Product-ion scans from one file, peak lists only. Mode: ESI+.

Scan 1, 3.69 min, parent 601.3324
strong (>30%): 599.3294
medium (5-30%): 314.1714 439.2450 502.2754 601.3340
weak (<5%): 211.1447 217.1177 217.1317 223.1184 320.1707 328.1641 328.6782 434.7689 440.2471 443.2276 456.2693 467.2427 474.2086 499.2560 499.7561 503.2771 582.2997

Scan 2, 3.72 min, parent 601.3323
strong (>30%): 599.3294
medium (5-30%): 320.1703 439.2444 502.2760 601.3334
weak (<5%): 183.1246 223.1188 245.1287 292.1766 300.1705 321.7137 434.2675 440.2457 456.2706 467.2379 499.2571 503.2800 582.3033

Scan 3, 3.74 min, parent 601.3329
strong (>30%): 599.3294
medium (5-30%): 321.7130 439.2437 502.2759 541.8141 601.3336
weak (<5%): 223.1187 245.1292 285.1552 300.1691 320.1705 434.2679 434.7712 440.2458 456.2745 467.2380 481.2596 484.2675 499.2569 582.3003

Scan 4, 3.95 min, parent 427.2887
strong (>30%): 229.1547 326.7047
medium (5-30%): 230.1592 244.1252 318.1916 327.2079 327.7061 355.2179 374.9175 385.2220 417.2135 418.2202

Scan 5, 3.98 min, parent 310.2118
strong (>30%): 304.6977

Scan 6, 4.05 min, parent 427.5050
strong (>30%): 215.1394
medium (5-30%): 185.1651 211.1440 216.1421 413.7319 414.2321
weak (<5%): 183.1497 197.1300 213.1598 229.1547 310.2102 328.2219

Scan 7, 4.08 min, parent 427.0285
strong (>30%): 169.1340 183.1494 197.1287 211.1444 215.1389 310.2129 312.1923
medium (5-30%): 170.1373 198.1322 212.1477 311.2148 413.7324 414.2311 425.2761
weak (<5%): 184.1527 185.1645 213.1559 216.1417 241.1549 282.2167 313.1942 326.7072

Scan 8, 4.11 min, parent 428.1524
strong (>30%): 183.1493 197.1287 211.1440 212.1476 425.2759
medium (5-30%): 169.1335 170.1371 184.1520 198.1332 213.1499 215.1393 216.1409 230.1158 310.2113 311.2135 312.1913 313.1927 314.1967 318.1718 413.7344 424.2630 426.2779

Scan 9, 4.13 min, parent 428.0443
strong (>30%): 169.1337 183.1503 197.1284 211.1436
medium (5-30%): 184.1521 198.1318 212.1474 215.1392 217.1550 229.1507 243.1113 310.2129 311.2151 312.1924 313.1953 314.2071 354.7166 425.2754 426.2758
weak (<5%): 170.1364 407.2352 415.7323

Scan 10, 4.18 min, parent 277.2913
strong (>30%): 167.0820 183.1494 184.1084 195.0771 211.1438 212.1033 229.1544 239.1384 254.1668 263.1398
medium (5-30%): 168.0854 168.1066 178.0498 184.1516 196.0615 196.0839 213.1048 220.1458 262.1556 264.1342 267.1334

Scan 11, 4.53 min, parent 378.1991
strong (>30%): 311.6811 325.6766 326.1727 334.6848 335.1859
medium (5-30%): 269.1373 294.6799 309.1452

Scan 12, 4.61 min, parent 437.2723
strong (>30%): 229.1544 326.2067
medium (5-30%): 181.1357 183.1491 211.1443 213.1247 308.2027 324.1914 327.2087

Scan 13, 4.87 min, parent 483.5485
strong (>30%): 211.1448 215.1388 391.2321
medium (5-30%): 183.1501 212.1015 216.1427 230.1125 261.1757 272.1591 294.1809 296.6748 308.1977 312.1910 313.1463 316.1865 321.1926 331.1604 364.2285 409.2444 421.2812 426.2727 440.2504

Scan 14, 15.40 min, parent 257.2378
strong (>30%): 237.2218 255.2320
medium (5-30%): 163.1487 177.1630 219.2093 220.2154 238.2262

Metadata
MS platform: maXis 4G
Study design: Method development for SPL-MS2, a data acquisition approach for LC-MS2 of myxobacterial extracts, compared with standard auto-MS2. Two Sorangium cellulosum strains were grown in several media, and extracts pooled from three biological replicates were measured in technical triplicate, together with medium blanks.
This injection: method: SPL-MS2; run type: blank
Project: Sorangium cellulosum So ce38 and So ceGT47, various media, auto-MS2 and SPL-MS2
